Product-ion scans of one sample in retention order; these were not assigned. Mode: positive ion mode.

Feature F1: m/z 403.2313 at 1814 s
283.264:1000
284.267:229
313.301:13
384.229:64
385.232:20

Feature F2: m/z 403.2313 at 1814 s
273.211:19
283.290:1000
284.305:207
311.384:14
329.169:209
343.101:37
345.215:15
359.279:10
361.303:31
367.328:17
384.317:47
385.276:88
386.277:24

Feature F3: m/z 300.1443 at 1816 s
111.153:51
169.107:51
190.090:58
199.111:438
200.086:256
225.179:63
240.138:197
242.037:66
244.103:51
254.144:87
256.223:49
258.228:74
259.031:70
265.215:97
272.178:78
281.350:59
282.216:612
283.195:1000

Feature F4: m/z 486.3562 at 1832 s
95.921:318
106.050:526
133.143:326
147.982:387
181.085:389
187.134:424
196.110:333
255.235:438
265.140:506
281.136:411
283.265:1000
311.293:529
343.130:564
429.373:328

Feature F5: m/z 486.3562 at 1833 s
355.276:38
367.318:30
396.219:33
399.218:1000
401.183:108
423.343:38
425.393:44
426.280:114
428.319:110
442.363:37
444.005:48
449.978:31
450.838:35
451.441:72
467.410:90
468.351:435
469.341:465
477.333:53

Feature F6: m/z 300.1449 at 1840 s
199.049:623
200.139:284
211.110:59
212.161:82
225.215:147
239.153:102
240.205:178
242.138:63
243.162:96
244.108:67
254.266:115
258.229:101
258.959:62
264.147:72
272.260:65
281.203:154
282.188:1000
283.112:852

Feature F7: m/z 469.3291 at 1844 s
213.111:117
225.099:47
239.244:47
281.105:48
329.167:353
339.216:96
381.248:80
395.276:65
408.338:52
409.230:297
411.295:102
423.404:47
425.244:55
427.274:79
433.348:69
450.317:109
451.346:1000
452.369:502

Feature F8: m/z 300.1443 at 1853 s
143.051:51
168.157:52
199.082:560
200.169:269
222.213:46
223.252:48
225.239:51
239.185:57
242.157:49
254.190:85
258.296:74
259.075:68
264.128:113
265.210:71
268.238:62
272.235:67
282.159:762
283.159:1000

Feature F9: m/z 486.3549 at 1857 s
90.902:502
94.872:431
110.125:453
123.838:541
162.063:456
164.009:484
236.948:563
255.235:680
261.991:405
283.266:944
329.174:1000
358.773:444
401.162:523
414.319:638
454.956:620

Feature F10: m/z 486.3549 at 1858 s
255.172:44
315.265:44
325.293:50
329.226:47
337.149:53
399.253:1000
401.106:263
412.122:52
423.448:77
426.175:172
428.346:128
440.435:44
441.472:67
442.227:65
450.092:57
451.275:143
468.135:687
469.269:626

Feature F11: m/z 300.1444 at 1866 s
143.142:64
199.091:625
200.066:405
225.191:53
237.066:53
240.154:215
241.109:69
242.094:73
243.231:67
244.040:59
254.248:78
256.140:65
258.231:91
259.281:53
265.173:89
272.234:90
282.304:690
283.189:1000

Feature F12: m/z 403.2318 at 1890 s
269.066:12
273.018:24
283.284:1000
284.273:237
311.374:13
327.211:13
329.062:294
343.157:30
345.220:13
357.297:11
361.259:31
367.263:20
384.287:51
385.236:116
386.167:29

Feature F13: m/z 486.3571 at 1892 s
106.050:468
165.184:373
211.889:414
273.926:394
283.264:1000
315.186:433
340.772:460
385.957:445
401.272:389
423.935:469
426.758:467
449.213:418
473.142:378

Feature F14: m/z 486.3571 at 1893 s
283.276:46
343.206:39
354.232:43
396.333:46
397.804:55
399.233:1000
401.115:180
423.163:37
426.244:111
427.325:63
428.240:87
440.430:43
441.448:41
442.253:56
450.362:53
451.312:99
468.345:485
469.261:461

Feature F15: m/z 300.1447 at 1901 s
111.126:74
143.077:78
199.141:533
200.140:360
223.083:56
224.844:99
226.119:61
240.181:163
241.105:85
242.076:68
243.150:66
254.198:60
257.120:51
258.129:83
264.315:74
281.345:83
282.189:918
283.159:1000

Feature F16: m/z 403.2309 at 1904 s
255.247:12
269.062:15
273.174:23
283.275:1000
284.285:216
285.214:12
313.370:25
329.083:265
343.055:42
345.190:10
361.260:30
367.287:20
384.324:42
385.288:123
386.248:24

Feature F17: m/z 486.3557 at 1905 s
255.198:47
283.336:54
342.900:51
355.273:58
367.426:69
398.244:88
399.273:1000
401.222:148
410.366:46
426.321:211
428.276:129
442.337:68
450.264:76
451.294:124
467.234:75
468.331:531
469.241:569
477.650:60

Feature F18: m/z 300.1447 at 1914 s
199.108:725
200.167:368
212.226:88
225.221:64
237.111:57
239.246:153
240.247:384
242.260:72
243.266:65
254.217:203
256.189:87
257.218:65
258.196:117
264.127:134
265.181:73
272.206:83
282.228:919
283.165:1000

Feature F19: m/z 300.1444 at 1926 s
185.049:48
199.098:371
200.153:345
212.186:71
237.047:80
240.245:240
242.107:134
243.269:77
244.209:78
254.296:88
255.127:44
256.195:106
259.093:71
264.185:57
265.164:106
281.249:70
282.205:875
283.220:1000

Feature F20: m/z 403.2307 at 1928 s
283.264:1000
284.267:198
313.301:13
384.228:52
385.232:16

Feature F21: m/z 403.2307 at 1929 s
269.253:12
271.093:12
273.102:18
283.297:1000
284.266:230
311.323:13
313.377:20
327.362:13
329.088:281
343.273:30
345.192:18
357.274:14
359.318:14
361.232:32
367.306:19
384.301:51
385.329:103
386.385:34

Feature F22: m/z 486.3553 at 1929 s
100.131:547
106.050:811
123.041:692
157.159:559
160.168:565
164.041:529
193.093:593
255.230:1000
297.785:480
314.137:687
329.177:799
343.130:837
343.217:625
346.143:513
390.755:478
401.274:598
475.843:600

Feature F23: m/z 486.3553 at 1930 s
255.212:56
337.357:40
354.271:45
355.186:43
398.335:49
399.326:1000
401.161:167
404.071:62
426.261:170
428.382:126
440.515:46
441.391:97
450.195:76
451.397:74
467.408:117
468.379:441
469.374:533
478.005:48

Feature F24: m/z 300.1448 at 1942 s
125.102:58
199.163:504
200.127:356
225.172:56
226.133:77
240.067:243
241.921:79
243.070:53
244.294:57
254.222:160
256.110:77
264.182:53
265.132:71
272.209:64
273.298:88
281.260:104
282.227:720
283.250:1000

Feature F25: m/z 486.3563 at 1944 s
109.099:339
135.046:285
169.923:375
216.004:304
255.234:408
265.140:710
283.263:1000
311.294:672
360.153:280
376.860:368

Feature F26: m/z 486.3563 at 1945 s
255.273:53
283.233:49
311.298:51
337.281:39
399.265:1000
401.174:102
411.318:47
413.282:52
425.680:64
426.302:119
427.447:42
428.240:142
441.295:48
450.218:110
451.309:80
456.326:40
468.335:571
469.260:544

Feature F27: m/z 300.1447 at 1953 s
142.951:64
199.067:680
200.072:390
211.215:71
212.143:61
226.271:68
240.246:259
241.260:90
242.227:115
243.304:103
254.237:101
258.130:236
264.198:72
265.064:64
273.239:98
281.281:136
282.238:737
283.195:1000

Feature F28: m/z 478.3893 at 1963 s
391.260:95
393.140:186
404.384:86
415.249:105
417.444:106
418.180:278
419.185:223
420.200:166
421.165:118
433.247:85
434.265:123
442.334:147
443.261:245
459.423:215
460.341:890
461.271:1000
469.191:107
478.383:600

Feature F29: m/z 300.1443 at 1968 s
199.106:632
200.091:462
211.223:63
228.243:76
237.158:76
239.233:108
240.123:162
242.985:81
244.098:82
253.261:62
254.238:127
258.291:165
259.069:80
264.214:90
272.282:55
281.221:136
282.174:877
283.160:1000

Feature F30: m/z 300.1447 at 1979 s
168.164:52
199.134:472
200.138:403
211.232:51
225.239:74
238.246:51
239.179:98
240.166:173
241.274:88
241.972:51
243.205:55
254.061:125
256.218:92
258.247:108
259.117:49
264.137:149
282.237:693
283.184:1000

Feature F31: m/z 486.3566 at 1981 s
215.210:33
354.278:37
360.305:32
398.265:50
399.295:1000
401.146:166
409.496:47
425.515:51
426.268:179
427.284:40
428.189:129
442.409:39
450.129:79
451.350:90
458.363:48
467.556:102
468.412:492
469.329:418

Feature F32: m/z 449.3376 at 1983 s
141.098:166
239.082:77
289.126:71
290.196:109
291.118:149
319.195:93
335.125:317
361.237:108
369.374:73
389.185:356
391.222:153
403.357:78
405.259:71
407.247:60
413.263:124
431.213:1000
432.178:193
449.343:714

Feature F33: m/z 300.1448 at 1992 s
143.052:61
169.044:63
199.104:626
200.081:385
212.116:57
226.240:106
240.288:317
241.175:158
244.122:63
254.193:200
255.173:70
256.249:86
258.084:154
259.006:76
264.041:158
265.229:132
282.227:739
283.159:1000

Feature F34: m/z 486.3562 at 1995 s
205.950:513
255.234:796
283.264:1000
326.359:528
328.925:586
329.168:955
367.351:648
377.002:720
401.260:772

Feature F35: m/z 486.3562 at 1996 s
283.355:46
356.223:59
387.994:47
398.285:93
399.199:1000
401.217:168
423.217:45
425.346:39
426.201:115
427.138:39
428.138:96
442.235:48
450.195:51
451.323:77
467.677:174
468.383:431
469.351:507
477.518:134

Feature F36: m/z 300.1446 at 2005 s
199.068:425
200.015:365
225.282:52
226.068:49
240.143:211
241.174:62
242.136:53
243.182:74
244.065:61
254.161:184
256.280:51
258.180:87
259.011:90
265.271:85
272.109:86
281.329:121
282.210:572
283.162:1000

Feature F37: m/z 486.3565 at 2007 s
106.050:490
157.067:367
221.147:361
232.229:359
265.142:601
283.261:1000
297.853:456
329.176:749
340.149:372
342.055:433
394.252:391
462.511:433

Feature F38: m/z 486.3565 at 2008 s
311.238:66
356.194:37
398.235:82
399.245:1000
400.386:37
401.201:80
411.917:38
425.403:63
426.289:142
428.291:125
442.153:67
444.294:39
450.172:51
451.242:93
467.429:48
468.373:472
469.330:585
477.751:80

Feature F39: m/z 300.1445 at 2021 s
123.060:81
199.083:582
200.144:208
211.114:70
226.150:87
240.091:364
242.189:54
243.267:75
254.170:121
256.171:76
258.317:102
264.165:88
265.126:96
268.261:55
272.139:89
281.272:75
282.142:766
283.182:1000

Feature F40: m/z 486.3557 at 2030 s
187.131:506
243.849:485
249.991:496
255.233:745
259.156:437
265.141:650
281.137:457
283.262:1000
329.172:621
339.317:595
342.840:484
343.221:624
351.179:723
363.016:460
409.884:460
442.037:518
466.377:480

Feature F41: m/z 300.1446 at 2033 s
199.022:746
200.077:416
211.197:55
225.257:52
238.186:44
239.117:78
240.107:219
242.167:49
254.184:69
255.113:63
258.257:108
259.050:53
264.270:95
265.108:93
277.203:50
281.264:88
282.180:714
283.247:1000

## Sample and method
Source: Homo sapiens
MS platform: LTQ Velos ETD
Study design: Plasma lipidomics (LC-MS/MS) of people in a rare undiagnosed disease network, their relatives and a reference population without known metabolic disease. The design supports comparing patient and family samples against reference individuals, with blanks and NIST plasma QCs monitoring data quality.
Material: blood plasma
Clinical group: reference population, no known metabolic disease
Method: LC-MS/MS lipidomics positive mode
Project: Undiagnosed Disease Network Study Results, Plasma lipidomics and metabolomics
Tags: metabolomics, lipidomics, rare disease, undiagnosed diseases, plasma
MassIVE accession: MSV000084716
